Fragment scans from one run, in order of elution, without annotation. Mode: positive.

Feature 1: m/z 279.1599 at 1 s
strong (>30%): 149.0231
medium (5-30%): 262.1794 252.9274 162.9285 164.9203 154.1332
weak (<5%): 256.7756 117.1027 272.6967 153.8098

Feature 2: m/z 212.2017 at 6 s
strong (>30%): 153.1049 141.0914 170.0910 154.1276 167.1189
medium (5-30%): 100.1366 155.1577 127.0940 183.2368 179.1132 148.0731 166.1449 123.0276 136.1024

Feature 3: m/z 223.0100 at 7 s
strong (>30%): 205.1281 165.0493 177.0561
medium (5-30%): 187.2061 137.0636 195.2007 147.1917 181.0731 126.9967 166.9381 142.0133 149.1911 193.1860 178.9825 163.1219 180.1036
weak (<5%): 109.1039 155.0670

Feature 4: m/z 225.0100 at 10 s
strong (>30%): 207.1519 167.0082 165.1617 189.1592
medium (5-30%): 193.0921 197.1482 166.0353 154.1914 140.0731 123.1158 109.0774 137.0387 151.1511
weak (<5%): 142.9455 209.2057

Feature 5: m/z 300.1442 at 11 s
strong (>30%): 283.2358 282.1522
medium (5-30%): 254.2000 256.2887 264.2584 294.2679 241.9277 240.2401 260.9418
weak (<5%): 145.0213 268.2406 151.0907 191.1129

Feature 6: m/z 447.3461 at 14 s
strong (>30%): 290.2470 141.1012 289.1252
medium (5-30%): 432.0822 307.2437 308.3381 362.9254 390.9109 430.2123 390.2912 389.0893 364.0127 317.0987 413.1983 360.1817 404.4002 187.0736 373.1404

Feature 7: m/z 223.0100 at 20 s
strong (>30%): 205.2206
medium (5-30%): 165.0126 136.1314 179.1180 209.1563 163.1922 187.0840
weak (<5%): 166.1843 177.1376

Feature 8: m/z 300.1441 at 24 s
strong (>30%): 283.1823 282.2451
medium (5-30%): 242.0905 256.1074 95.1039 237.2808 240.0440 238.0988 133.0179 264.2407 216.2295 167.9276 211.0788 275.9178 213.9504
weak (<5%): 209.9944 241.2713 220.0005

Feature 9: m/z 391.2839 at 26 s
strong (>30%): 149.0569 374.3360 280.2543 150.1331 351.1908 261.2533 279.1567 348.1879 374.9798
medium (5-30%): 369.1941 333.9497 307.0631 262.2778 308.0689 321.1962 167.0640 311.0836 215.2540

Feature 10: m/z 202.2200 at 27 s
strong (>30%): 184.2144 142.1296
medium (5-30%): 185.1625
weak (<5%): 126.0669

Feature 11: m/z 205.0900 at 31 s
strong (>30%): 149.0321
medium (5-30%): 109.1482 186.0942 147.0102 123.1443
weak (<5%): 121.1415

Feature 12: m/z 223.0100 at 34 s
strong (>30%): 177.1818 165.1360 149.0799
medium (5-30%): 131.1717 182.0316 204.2147 153.0941 180.9234

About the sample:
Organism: Homo sapiens
Acquired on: LTQ Velos ETD
Study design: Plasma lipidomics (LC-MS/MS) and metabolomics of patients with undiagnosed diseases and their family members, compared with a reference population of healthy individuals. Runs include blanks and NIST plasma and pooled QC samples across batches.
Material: blood plasma
Method: LC-MS/MS lipidomics, positive mode
Clinical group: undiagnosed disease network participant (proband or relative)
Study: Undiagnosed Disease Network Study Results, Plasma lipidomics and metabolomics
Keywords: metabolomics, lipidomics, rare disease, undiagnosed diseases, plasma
